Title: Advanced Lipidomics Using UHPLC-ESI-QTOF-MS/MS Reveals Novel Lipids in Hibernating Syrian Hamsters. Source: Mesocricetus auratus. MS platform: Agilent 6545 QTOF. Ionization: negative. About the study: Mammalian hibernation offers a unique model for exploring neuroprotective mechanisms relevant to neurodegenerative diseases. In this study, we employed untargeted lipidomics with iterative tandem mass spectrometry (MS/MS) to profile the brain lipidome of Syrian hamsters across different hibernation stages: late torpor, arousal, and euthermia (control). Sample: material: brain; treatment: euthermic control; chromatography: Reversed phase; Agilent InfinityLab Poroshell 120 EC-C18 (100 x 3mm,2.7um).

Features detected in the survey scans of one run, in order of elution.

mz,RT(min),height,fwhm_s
699.625,12.46,1.6e3,4
327.181,12.46,1.1e3,33
769.669,12.46,8.3e2,5
672.605,12.46,7.3e2,3
734.665,12.47,4.5e3,3
737.637,12.47,1.8e3,2
990.788,12.47,9.4e2,2
1080.820,12.47,9.0e2,5
771.688,12.47,8.2e2,4
501.271,12.47,7.3e2,20
1018.819,12.48,2.8e3,4
1473.976,12.48,2.2e3,9
1496.962,12.48,1.2e3,6
224.024,12.48,9.7e2,9
742.649,12.48,9.3e2,9
790.629,12.48,7.6e2,100
680.653,12.48,7.3e2,3
740.676,12.49,5.2e3,4
762.622,12.49,4.1e3,3
746.641,12.49,2.3e3,5
885.702,12.49,2.2e3,3
794.656,12.49,1.9e3,10
743.649,12.49,1.9e3,6
773.661,12.49,1.8e3,5
648.629,12.49,1.6e3,3
716.628,12.49,1.5e3,3
824.657,12.49,1.3e3,5
738.657,12.49,1.2e3,9
892.701,12.49,1.1e3,3
720.593,12.49,9.3e2,15
808.611,12.49,9.0e2,2
255.196,12.49,8.8e2,5
916.744,12.49,8.7e2,2
582.369,12.49,8.5e2,10
1499.993,12.49,3.4e3,4
856.723,12.49,2.7e3,3
798.638,12.49,1.3e3,4
770.685,12.49,1.3e3,7
169.086,12.49,7.7e2,19
594.554,12.49,7.3e2,11
859.686,12.50,3.4e3,3
1521.976,12.50,1.7e3,4
828.647,12.50,1.0e3,4
862.663,12.50,9.8e2,3
238.074,12.50,7.2e2,8
482.297,12.51,1.9e3,42
774.663,12.51,1.1e3,8
877.670,12.51,1.0e3,4
101.001,12.51,9.1e2,2
753.566,12.52,1.7e3,90
389.274,12.53,2.4e3,2
503.206,12.53,7.2e2,5
1471.960,12.54,2.5e3,3
743.619,12.54,2.1e3,6
652.606,12.54,1.5e3,14
1449.978,12.54,3.3e3,4
983.017,12.54,3.0e3,3
457.275,12.54,1.6e3,72
705.602,12.54,1.4e3,5
1423.959,12.54,8.3e2,3
483.306,12.55,1.0e3,36
679.587,12.55,1.0e3,5
1475.993,12.56,3.2e3,3
470.277,12.56,3.2e3,51
1497.975,12.56,1.8e3,4
443.257,12.56,1.2e3,38
445.254,12.56,8.6e2,71
1579.978,12.56,7.8e2,3
583.544,12.57,1.0e3,3
139.005,12.57,8.0e2,77
723.613,12.58,2.3e3,4
325.149,12.58,1.2e3,44
1399.963,12.58,1.1e3,4
1421.944,12.58,1.0e3,3
635.596,12.58,9.9e2,14
383.173,12.58,7.4e2,15
127.054,12.59,9.6e2,5
1425.978,12.59,1.9e3,3
1447.959,12.59,1.3e3,3
697.602,12.59,9.7e2,5
749.632,12.59,8.5e2,3
455.277,12.61,3.7e3,65
807.670,12.61,2.8e3,10
780.707,12.61,2.6e3,4
713.641,12.61,2.0e3,4
930.715,12.61,1.2e3,7
686.620,12.61,1.1e3,5
764.637,12.61,9.8e2,3
756.662,12.61,9.7e2,8
510.350,12.61,8.4e2,42
784.696,12.61,8.2e2,5
127.075,12.61,8.0e2,113
455.026,12.61,7.7e2,5
1451.992,12.62,1.5e3,3
471.280,12.62,1.2e3,49
783.683,12.62,9.6e2,5
1006.826,12.62,9.3e2,7
1474.979,12.62,8.1e2,3
582.390,12.62,7.4e2,10
212.063,12.62,7.4e2,16
812.654,12.63,1.3e3,5
692.655,12.63,1.1e3,4
591.020,12.63,8.5e2,5
728.633,12.63,7.2e2,7
757.667,12.64,2.7e3,4
680.654,12.64,2.0e3,4
760.657,12.64,1.0e3,5
787.675,12.64,9.6e2,5
722.665,12.64,2.8e3,4
730.644,12.64,1.8e3,4
752.569,12.64,1.5e3,88
1502.009,12.64,1.4e3,4
725.640,12.64,8.9e2,6
1523.993,12.65,1.3e3,4
449.327,12.68,5.5e3,291
1020.835,12.68,3.9e3,4
1046.850,12.68,1.1e3,4
994.819,12.69,3.6e3,3
669.558,12.70,2.8e3,5
695.573,12.70,1.8e3,6
446.963,12.70,9.6e2,4
821.686,12.71,1.7e3,13
745.635,12.71,1.4e3,5
483.306,12.71,9.8e2,32
582.370,12.71,9.4e2,8
1478.010,12.73,2.5e3,4
763.645,12.73,2.4e3,3
450.330,12.73,2.0e3,201
1499.991,12.73,1.6e3,3
713.585,12.73,1.4e3,4
711.614,12.74,3.7e3,4
239.127,12.74,9.2e2,73
687.568,12.74,8.4e2,4
205.159,12.74,1.3e3,14
649.613,12.74,9.9e2,9
223.081,12.74,7.8e2,60
127.054,12.74,7.5e2,6
794.722,12.76,9.7e2,5
1427.994,12.77,3.6e3,3
1449.976,12.77,2.2e3,3
567.000,12.77,7.7e2,3
724.681,12.78,4.0e3,6
774.673,12.78,1.9e3,4
801.692,12.78,1.5e3,4
720.686,12.78,7.2e2,2
768.707,12.79,4.6e3,5
738.696,12.79,4.0e3,5
493.338,12.79,1.7e3,190
1475.991,12.79,1.7e3,4
852.689,12.79,7.5e2,4
1454.009,12.79,2.5e3,4
771.682,12.79,1.3e3,5
694.670,12.80,2.6e3,4
736.681,12.80,2.6e3,5
744.662,12.80,1.1e3,5
798.717,12.80,9.5e2,6
739.655,12.80,8.3e2,6
708.684,12.80,7.8e2,3
890.702,12.81,5.4e3,4
751.567,12.81,2.8e3,85
381.232,12.81,7.9e2,59
306.218,12.82,1.2e3,51
185.117,12.83,7.6e2,31
571.192,12.83,7.2e2,15
733.635,12.84,7.7e2,6
853.001,12.85,7.3e2,10
1060.874,12.86,9.3e2,7
117.018,12.86,8.2e2,18
495.040,12.87,1.1e3,9
1008.843,12.87,7.7e2,9
773.004,12.88,9.0e2,37
305.056,12.88,8.2e2,6
940.953,12.88,7.4e2,5
101.060,12.88,9.8e2,189
1034.859,12.89,1.3e3,9
353.203,12.89,1.1e3,42
849.717,12.89,9.2e2,25
835.702,12.90,1.4e3,16
591.020,12.90,7.6e2,21
808.738,12.92,1.8e3,5
1048.867,12.92,1.2e3,4
751.645,12.92,9.9e2,5
725.631,12.92,9.1e2,8
1022.851,12.93,1.1e3,4
501.241,12.93,1.1e3,349
811.713,12.93,7.2e2,4
784.694,12.93,7.7e2,6
199.005,12.93,7.5e2,47
1024.040,12.94,2.5e3,350
741.672,12.94,1.5e3,5
481.025,12.94,1.1e3,264
836.703,12.94,1.1e3,11
714.651,12.94,9.6e2,6
677.995,12.94,7.4e2,8
288.994,12.95,8.2e2,59
785.698,12.96,2.7e3,4
758.678,12.96,1.8e3,5
353.202,12.96,1.2e3,18
722.700,12.96,1.1e3,5
708.686,12.98,7.9e2,4
1478.007,12.98,2.5e3,4
809.580,12.98,1.1e3,77
750.697,12.98,1.1e3,6
221.153,12.98,9.5e2,122
470.301,12.98,8.8e2,8
940.955,12.98,7.9e2,4
157.086,12.98,7.3e2,8
127.053,12.98,7.2e2,5
1561.012,12.98,7.2e2,3
1456.024,12.99,3.2e3,4
482.297,12.99,1.6e3,38
876.812,12.99,1.1e3,4
882.982,12.99,7.7e2,25
482.320,13.00,1.6e3,59
263.011,13.02,9.5e2,29
721.634,13.03,2.2e3,5
747.650,13.03,1.5e3,5
806.987,13.05,1.1e3,169
773.000,13.06,9.3e2,9
199.097,13.06,8.5e2,95
244.965,13.06,7.8e2,3
253.216,13.07,1.2e3,75
766.663,13.08,1.1e3,5
864.800,13.08,8.1e2,6
739.645,13.08,1.6e3,7
521.529,13.09,4.4e3,6
765.660,13.09,1.4e3,5
1025.043,13.09,8.5e2,321
693.277,13.09,7.3e2,16
180.015,13.10,7.8e2,10
752.712,13.12,4.0e3,5
772.693,13.12,7.9e2,8
829.722,13.12,7.4e2,2
796.738,13.13,4.3e3,6
799.713,13.14,1.1e3,6
580.996,13.14,8.4e2,59
764.712,13.15,1.8e3,5
340.329,13.15,8.2e2,46
1088.906,13.16,2.4e3,5
1036.874,13.16,1.1e3,12
446.963,13.17,8.3e2,23
297.242,13.18,2.3e3,434
338.238,13.20,1.1e3,65
305.056,13.21,1.1e3,4
731.009,13.21,7.5e2,14
801.009,13.22,7.3e2,11
663.001,13.23,9.2e2,131
1062.890,13.23,2.8e3,9
719.588,13.23,2.1e3,91
877.797,13.23,1.7e3,5
734.963,13.23,8.2e2,62
1122.913,13.23,7.8e2,5
1098.869,13.23,7.7e2,10
753.662,13.23,7.5e2,12
552.029,13.24,7.3e2,26
1037.878,13.25,7.9e2,11
861.675,13.26,2.8e3,3
878.808,13.26,1.1e3,9
987.787,13.28,7.4e2,8
433.317,13.28,1.1e3,78
836.769,13.28,8.4e2,8
605.022,13.30,1.5e3,155
773.004,13.30,1.1e3,32
118.040,13.30,7.7e2,44
766.728,13.31,5.5e3,6
345.014,13.31,2.6e3,347
769.703,13.31,1.1e3,8
120.923,13.31,7.6e2,13
862.785,13.32,1.4e3,3
813.729,13.32,1.4e3,7
858.950,13.32,7.8e2,26
535.545,13.33,3.3e3,6
1013.802,13.33,1.1e3,12
750.732,13.33,7.8e2,6
785.666,13.33,1.7e3,5
888.802,13.33,1.4e3,5
778.728,13.33,1.0e3,5
353.202,13.34,1.1e3,18
786.707,13.34,1.1e3,6
1038.894,13.34,9.7e2,6
582.370,13.34,9.3e2,44
1106.920,13.34,8.2e2,3
1064.908,13.36,1.5e3,6
889.805,13.36,8.3e2,5
904.844,13.37,2.0e3,5
419.238,13.38,1.7e3,357
412.277,13.38,7.7e2,53
359.030,13.39,3.3e3,344
416.988,13.39,8.0e2,51
776.962,13.41,9.2e2,49
676.995,13.42,7.8e2,33
591.021,13.43,7.6e2,45
892.832,13.46,1.2e3,9
509.016,13.47,1.1e3,5
255.196,13.47,7.2e2,11
317.019,13.48,8.9e2,112
731.002,13.48,7.4e2,6
767.677,13.48,7.7e2,10
470.300,13.49,8.9e2,15
451.329,13.50,9.7e2,157
324.962,13.50,7.2e2,4
783.720,13.52,8.2e2,7
780.744,13.53,2.8e3,7
720.589,13.53,9.7e2,39
804.935,13.53,7.7e2,76
185.117,13.53,7.3e2,6
824.770,13.54,1.8e3,7
792.744,13.55,1.4e3,8
793.747,13.55,1.1e3,5
1091.925,13.55,8.5e2,12
238.073,13.55,8.1e2,75
888.802,13.57,8.5e2,4
776.957,13.57,7.4e2,13
116.972,13.58,4.4e3,344
549.560,13.58,2.1e3,8
213.148,13.58,7.5e2,16
1090.923,13.58,1.0e3,12
567.001,13.58,1.0e3,30
828.980,13.60,8.7e2,50
905.828,13.62,2.5e3,7
842.961,13.63,8.1e2,57
906.839,13.65,2.0e3,9
1015.817,13.66,1.8e3,8
878.816,13.66,7.4e2,8
181.991,13.68,7.6e2,67
482.297,13.70,1.1e3,19
523.032,13.71,2.4e3,325
552.029,13.71,9.2e2,36
483.309,13.72,7.2e2,14
797.735,13.73,1.0e3,7
537.029,13.73,9.8e2,323
611.275,13.73,9.7e2,200
794.759,13.73,3.9e3,8
890.816,13.73,1.7e3,4
241.179,13.73,7.5e2,35
838.786,13.74,2.6e3,10
173.080,13.74,8.0e2,24
841.760,13.75,8.7e2,7
1053.884,13.77,1.8e3,5
648.994,13.77,7.2e2,21
731.007,13.78,7.9e2,27
932.875,13.83,1.1e3,9
566.999,13.83,8.1e2,11
139.005,13.83,7.7e2,35
563.575,13.85,1.5e3,8
920.863,13.85,1.4e3,8
773.004,13.85,1.1e3,20
580.996,13.85,8.3e2,33
227.200,13.87,2.7e3,400
633.018,13.88,2.7e3,325
892.833,13.88,9.1e2,8
699.477,13.88,1.2e3,299
936.859,13.88,1.1e3,8
483.306,13.90,7.2e2,38
322.966,13.91,1.7e3,317
413.038,13.91,1.1e3,313
353.202,13.92,1.0e3,40
482.315,13.96,1.3e3,5
1079.977,13.96,1.1e3,313
809.777,13.96,1.0e3,8
118.040,13.96,8.1e2,38
239.127,13.98,9.8e2,33
389.029,13.98,8.0e2,264
808.775,13.98,1.7e3,10
340.329,13.99,8.5e2,160
821.778,13.99,8.1e2,9
890.816,14.01,8.4e2,5
331.035,14.01,7.5e2,102
117.018,14.03,7.5e2,57
820.775,14.03,1.1e3,11
788.963,14.03,8.5e2,5
341.198,14.06,1.2e3,105
610.968,14.08,1.0e3,156
934.870,14.09,1.4e3,9
933.860,14.13,1.4e3,10
577.591,14.13,9.6e2,19
446.963,14.13,8.5e2,9
786.991,14.13,7.5e2,100
906.849,14.13,9.0e2,7
950.875,14.14,9.6e2,10
567.005,14.14,7.9e2,10
775.972,14.14,7.2e2,133
445.254,14.15,7.3e2,40
485.001,14.16,1.6e3,330
526.965,14.18,7.6e2,4
482.315,14.18,1.2e3,4
446.968,14.20,8.1e2,4
822.790,14.23,2.2e3,10
605.028,14.23,1.1e3,8
195.024,14.23,9.5e2,35
442.036,14.23,8.3e2,121
118.040,14.25,7.7e2,34
110.975,14.25,7.3e2,19
591.024,14.26,9.4e2,22
393.170,14.27,1.7e3,232
482.297,14.27,1.0e3,10
313.166,14.28,1.2e3,179
582.368,14.31,8.3e2,34
948.895,14.33,9.6e2,8
622.983,14.33,9.2e2,297
